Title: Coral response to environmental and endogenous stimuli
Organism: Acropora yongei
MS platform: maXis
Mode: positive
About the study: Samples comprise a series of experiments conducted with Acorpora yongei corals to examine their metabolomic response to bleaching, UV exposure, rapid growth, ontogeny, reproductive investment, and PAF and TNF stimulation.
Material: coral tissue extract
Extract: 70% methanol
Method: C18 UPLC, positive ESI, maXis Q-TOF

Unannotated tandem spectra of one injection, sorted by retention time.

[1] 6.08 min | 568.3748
(104.1068, 34%), (159.1164, 4%), (184.0730, 100%), (185.0731, 5%), (258.1074, 5%), (385.2830, 5%), (550.3227, 10%).

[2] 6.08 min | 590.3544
(104.1068, 58%), (134.1066, 16%), (146.9829, 28%), (223.0980, 15%), (253.1425, 22%), (277.1198, 16%), (302.0710, 19%), (325.1663, 18%), (337.1974, 17%), (365.1025, 15%), (392.9087, 18%), (401.9306, 19%), (484.1777, 16%), (487.2084, 15%), (531.2495, 100%), (531.7415, 16%), (532.2603, 30%), (535.4284, 15%).

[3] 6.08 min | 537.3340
(123.1198, 73%), (154.0537, 75%), (216.0529, 82%), (259.0728, 87%), (293.2064, 73%), (300.8927, 100%), (311.8197, 85%), (330.0798, 78%), (341.1558, 84%), (343.1216, 82%), (375.2608, 73%), (386.8610, 78%), (407.2346, 84%), (421.2123, 73%), (440.7870, 93%), (449.2339, 79%), (453.3221, 79%), (458.2635, 82%).

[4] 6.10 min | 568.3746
(104.1062, 24%), (125.0951, 5%), (131.0702, 7%), (145.0950, 6%), (155.0109, 7%), (156.9472, 5%), (182.1037, 6%), (184.0735, 100%), (185.0719, 11%), (186.0757, 6%), (230.8904, 5%), (258.1126, 8%), (309.2032, 11%), (319.1933, 6%), (385.2690, 9%), (395.2234, 6%), (401.6549, 6%), (475.3196, 7%).

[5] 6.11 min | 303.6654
(104.1081, 38%), (136.9306, 35%), (161.8391, 35%), (164.9222, 45%), (166.9963, 43%), (180.9541, 37%), (196.9033, 31%), (207.0938, 40%), (208.0026, 33%), (212.2394, 100%), (214.8958, 31%), (226.9099, 38%), (241.1075, 34%), (243.0924, 33%), (244.9110, 47%), (269.9147, 41%), (278.9213, 33%), (295.1411, 31%).

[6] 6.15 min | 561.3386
(104.1056, 100%), (132.0984, 47%), (135.0786, 33%), (150.1291, 28%), (224.0888, 35%), (254.1439, 27%), (283.1519, 28%), (292.9162, 36%), (343.1250, 28%), (350.2433, 31%), (354.9145, 32%), (362.2292, 31%), (376.1632, 28%), (404.9283, 27%), (429.2598, 29%), (439.8637, 35%), (541.3156, 26%), (558.4611, 30%).

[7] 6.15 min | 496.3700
(109.0990, 12%), (167.0349, 12%), (177.1295, 11%), (184.0721, 100%), (242.2399, 15%), (253.0916, 11%), (286.0089, 15%), (311.1556, 12%), (313.2690, 24%), (316.8970, 13%), (323.2382, 16%), (359.3977, 15%), (365.8403, 10%), (378.2659, 13%), (387.8556, 15%), (440.4858, 12%), (448.2807, 11%), (464.1055, 13%).

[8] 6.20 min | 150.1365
(108.0796, 4%), (116.0478, 4%), (117.0685, 5%), (120.0800, 16%), (134.0962, 50%), (135.1038, 100%), (136.1066, 9%).

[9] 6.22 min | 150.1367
(120.0806, 25%), (122.0962, 4%), (134.0959, 51%), (135.1046, 100%), (136.1068, 12%), (148.1141, 5%).

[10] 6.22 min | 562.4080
(104.1068, 100%), (105.1093, 8%), (132.1017, 23%), (133.1131, 8%), (137.0568, 7%), (169.1046, 6%), (231.1844, 8%), (239.1192, 7%), (249.1060, 7%), (259.2430, 7%), (339.1412, 7%), (354.2033, 7%), (376.6892, 6%), (415.2098, 6%), (422.4596, 6%), (464.8168, 7%), (497.8401, 9%), (518.3933, 7%).

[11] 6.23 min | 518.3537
(104.1058, 98%), (133.0488, 21%), (164.0828, 20%), (197.0742, 18%), (249.1469, 17%), (280.9299, 18%), (287.1450, 17%), (313.2703, 24%), (325.8598, 22%), (378.9406, 18%), (411.2249, 18%), (411.3057, 20%), (415.2318, 18%), (417.2684, 17%), (432.8845, 17%), (459.2509, 100%), (459.3086, 24%), (460.2533, 43%).

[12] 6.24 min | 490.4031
(104.1060, 100%), (105.1120, 12%), (125.0619, 6%), (132.1012, 45%), (133.1024, 6%), (178.1083, 31%), (220.9370, 6%), (239.2389, 6%), (247.1309, 6%), (252.1456, 8%), (287.9615, 6%), (313.2676, 9%), (360.9620, 5%), (419.2666, 6%), (431.2585, 6%), (435.2791, 5%), (447.3782, 5%), (488.2945, 5%).
